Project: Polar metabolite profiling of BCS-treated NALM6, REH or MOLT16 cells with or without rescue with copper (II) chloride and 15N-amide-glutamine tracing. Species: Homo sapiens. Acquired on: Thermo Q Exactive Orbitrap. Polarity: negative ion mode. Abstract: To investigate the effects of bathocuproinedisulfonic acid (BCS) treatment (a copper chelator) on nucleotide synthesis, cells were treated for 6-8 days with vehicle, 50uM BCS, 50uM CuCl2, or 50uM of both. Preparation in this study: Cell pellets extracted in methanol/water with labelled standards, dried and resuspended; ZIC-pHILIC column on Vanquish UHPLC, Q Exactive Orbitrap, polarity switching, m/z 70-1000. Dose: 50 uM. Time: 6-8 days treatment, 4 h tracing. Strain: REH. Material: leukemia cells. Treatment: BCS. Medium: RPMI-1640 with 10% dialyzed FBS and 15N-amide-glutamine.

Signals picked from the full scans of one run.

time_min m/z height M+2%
8.30 338.078 1.5e6 -
8.30 277.038 1.4e6 -
8.30 293.069 1.4e6 -
8.30 341.975 1.4e6 -
8.30 181.073 1.4e6 -
8.30 249.043 1.3e6 -
8.30 381.049 1.2e6 -
8.30 364.991 1.2e6 -
8.30 365.054 1.2e6 -
8.30 329.073 1.1e6 -
8.30 487.041 1.1e6 -
8.30 291.084 1.1e6 -
8.30 211.002 1.1e6 -
8.30 181.993 1.0e6 -
8.30 418.996 9.9e5 -
8.30 362.054 9.8e5 -
8.30 382.966 9.0e5 -
8.30 350.054 9.0e5 -
8.30 321.045 9.0e5 -
8.30 367.070 8.7e5 -
8.30 229.959 8.6e5 -
8.30 138.003 8.6e5 -
8.30 228.994 8.6e5 -
8.30 459.046 8.1e5 -
8.30 362.042 8.0e5 -
8.30 229.977 7.7e5 -
8.30 446.991 7.7e5 -
8.30 202.037 7.6e5 -
8.30 276.042 7.5e5 -
8.30 349.040 7.5e5 -
8.30 295.013 7.4e5 -
8.30 239.005 7.3e5 -
8.30 320.063 7.1e5 -
8.30 323.062 7.1e5 -
8.30 449.076 6.8e5 -
8.30 106.997 6.7e5 -
8.30 202.056 6.7e5 -
8.30 276.988 6.4e5 -
8.30 371.029 6.4e5 -
8.30 426.937 6.2e5 -
8.30 349.014 6.0e5 -
8.30 325.059 5.9e5 -
8.30 245.972 5.9e5 -
8.30 378.049 5.8e5 -
8.30 249.062 5.8e5 -
8.30 391.002 5.7e5 -
8.30 260.993 5.6e5 -
8.30 345.075 5.6e5 -
8.30 273.073 5.2e5 -
8.30 352.058 5.1e5 -
8.30 185.988 4.9e5 -
8.30 376.051 4.9e5 -
8.30 394.010 4.8e5 -
8.30 305.033 4.8e5 -
8.30 119.037 4.7e5 -
8.30 343.034 4.7e5 -
8.30 130.983 4.4e5 -
8.30 293.051 4.4e5 -
8.30 351.012 4.3e5 -
8.30 353.090 4.2e5 -
8.30 275.014 4.1e5 -
8.30 249.026 4.1e5 -
8.30 380.986 4.0e5 -
8.30 189.042 4.0e5 -
8.30 428.095 3.9e5 -
8.30 193.009 3.7e5 -
8.30 331.049 3.5e5 -
8.30 382.064 3.5e5 -
8.30 477.071 3.4e5 -
8.30 265.057 3.4e5 -
8.30 481.023 3.4e5 -
8.30 231.032 3.3e5 -
8.30 121.042 3.3e5 -
8.30 113.026 3.2e5 -
8.30 325.096 3.2e5 -
8.30 157.013 3.0e5 -
8.30 234.063 3.0e5 -
8.30 373.071 2.9e5 -
8.30 72.993 2.7e5 -
8.30 242.177 2.7e5 -
8.30 189.006 2.6e5 -
8.30 275.003 2.6e5 -
8.30 116.037 2.6e5 -
8.30 361.058 2.6e5 -
8.30 183.014 2.6e5 -
8.30 431.077 2.6e5 -
8.30 114.021 2.6e5 -
8.30 159.031 2.5e5 -
8.30 233.031 2.5e5 -
8.30 346.078 2.5e5 -
8.30 301.068 2.5e5 -
8.30 377.053 2.4e5 -
8.30 123.058 2.4e5 -
8.30 246.063 2.3e5 -
8.30 154.982 2.3e5 -
8.30 305.052 2.3e5 -
8.30 328.014 2.3e5 -
8.30 383.047 2.2e5 -
8.30 144.032 2.2e5 -
8.30 303.036 2.2e5 -
8.30 293.176 2.2e5 -
8.30 393.080 2.1e5 -
8.30 212.058 2.1e5 -
8.30 274.057 2.1e5 -
8.30 370.064 2.0e5 -
8.30 275.022 1.9e5 -
8.30 112.006 1.9e5 -
8.30 266.999 1.8e5 -
8.30 257.031 1.8e5 -
8.30 351.038 1.8e5 -
8.30 272.089 1.8e5 -
8.30 131.000 1.7e5 -
8.30 256.047 1.6e5 -
8.30 356.111 1.6e5 -
8.30 431.094 1.6e5 -
8.32 138.021 2.5e6 -
8.32 133.016 2.3e6 -
8.32 118.053 1.7e6 -
8.32 87.009 1.6e6 -
8.32 101.025 1.6e6 10
8.32 104.008 1.4e6 -
8.32 206.032 9.2e5 -
8.32 86.025 8.3e5 -
8.32 88.988 6.1e5 -
8.32 161.011 5.9e5 -
8.32 178.994 4.4e5 -
8.32 76.970 4.2e5 -
8.32 153.032 4.0e5 -
8.32 121.031 3.4e5 -
8.32 218.031 3.4e5 -
8.32 105.009 3.3e5 -
8.32 95.980 3.0e5 -
8.32 189.053 2.9e5 -
8.32 91.022 2.9e5 -
8.32 102.020 2.7e5 -
8.32 248.078 2.1e5 -
8.32 157.125 2.0e5 -
8.32 81.046 1.8e5 -
8.32 201.983 1.7e5 -
8.34 96.970 1.5e6 -
8.34 299.062 1.1e6 -
8.34 212.076 5.6e5 -
8.34 135.074 5.6e5 -
8.34 98.967 5.5e5 -
8.34 354.068 5.2e5 -
8.34 100.041 5.0e5 -
8.34 255.234 4.0e5 -
8.34 381.079 2.9e5 -
8.34 426.955 2.6e5 -
8.34 326.073 2.4e5 -
8.34 373.062 2.4e5 -
8.34 143.109 2.2e5 -
8.34 168.014 1.9e5 -
8.34 410.961 1.9e5 -
8.34 148.995 1.9e5 -
8.34 366.971 1.8e5 -
8.34 130.089 1.7e5 -
8.34 232.047 1.7e5 -
8.39 664.119 4.5e5 -
8.39 279.037 2.9e5 -
8.39 279.070 2.3e5 -
8.39 352.070 2.1e5 -
8.39 290.070 1.8e5 -
8.39 394.987 1.8e5 -
8.41 335.061 2.0e5 -
8.41 367.989 1.9e5 -
8.41 343.052 1.9e5 -
8.44 99.009 2.6e6 -
8.44 226.997 2.2e6 -
8.44 341.975 9.0e5 -
8.44 228.994 6.7e5 -
8.44 311.062 5.9e5 -
8.44 305.016 4.7e5 -
8.47 348.058 7.8e5 74
8.47 263.041 3.7e5 -
8.49 351.038 2.6e6 -
8.49 226.997 2.5e6 -
8.49 323.043 2.4e6 -
8.49 357.058 2.3e6 -
8.49 390.049 2.3e6 -
8.49 299.022 2.2e6 -
8.49 381.049 2.2e6 -
8.49 362.054 2.1e6 -
8.49 316.036 2.0e6 -
8.49 334.059 1.8e6 99
8.49 344.031 1.8e6 -
8.49 353.054 1.7e6 36
8.49 101.025 1.6e6 -
8.49 319.048 1.6e6 37
8.49 175.026 1.5e6 -
8.49 229.977 1.4e6 -
8.49 174.042 1.3e6 -
8.49 263.058 1.3e6 -
8.49 366.997 1.1e6 -
8.49 222.992 1.1e6 -
8.49 249.026 9.5e5 -
8.49 206.032 9.5e5 -
8.49 316.068 9.5e5 21
8.49 375.998 8.7e5 -
8.49 322.047 8.0e5 -
